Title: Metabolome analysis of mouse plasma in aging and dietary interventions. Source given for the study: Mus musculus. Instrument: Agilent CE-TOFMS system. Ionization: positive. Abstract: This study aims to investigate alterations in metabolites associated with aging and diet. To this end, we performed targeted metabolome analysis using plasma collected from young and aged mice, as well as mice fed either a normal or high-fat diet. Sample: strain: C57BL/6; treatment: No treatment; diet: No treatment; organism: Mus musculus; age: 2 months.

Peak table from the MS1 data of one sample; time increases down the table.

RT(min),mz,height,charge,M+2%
37.57,169.037,4.0e3,-,-
37.57,67.162,3.3e3,-,-
37.58,65.968,8.9e3,-,-
37.58,66.029,8.5e3,-,-
37.58,310.237,4.4e3,-,-
37.60,66.531,4.8e3,-,-
37.60,64.980,2.6e3,-,-
37.61,311.254,8.7e3,1,-
37.61,297.239,4.8e3,-,-
37.61,183.211,2.8e3,-,-
37.63,169.043,2.9e3,-,-
37.64,66.000,8.6e3,-,-
37.64,67.276,2.7e3,-,-
37.65,253.078,4.5e3,-,-
37.65,377.323,3.0e3,-,-
37.66,269.058,5.8e3,-,-
37.66,68.019,3.6e3,-,-
37.66,179.074,3.0e3,-,-
37.69,87.076,3.0e3,-,-
37.70,75.078,7.4e3,-,-
37.71,66.465,5.3e3,-,-
37.71,66.695,4.2e3,-,-
37.73,69.000,5.3e3,-,-
37.73,163.026,3.2e3,-,-
37.73,64.980,2.9e3,-,-
37.74,55.037,1.1e4,-,-
37.74,177.011,9.9e3,-,-
37.74,87.043,9.8e3,-,-
37.74,133.042,7.2e3,-,-
37.74,105.055,6.0e3,-,-
37.76,66.385,6.2e3,-,-
37.77,65.865,1.1e4,-,-
37.77,66.672,4.4e3,-,-
37.79,311.254,5.3e3,-,-
37.80,68.998,5.6e3,-,-
37.80,134.997,5.3e3,-,-
37.81,66.743,4.0e3,-,-
37.84,162.991,3.5e3,-,-
37.85,67.021,3.2e3,-,-
37.88,66.559,4.8e3,-,-
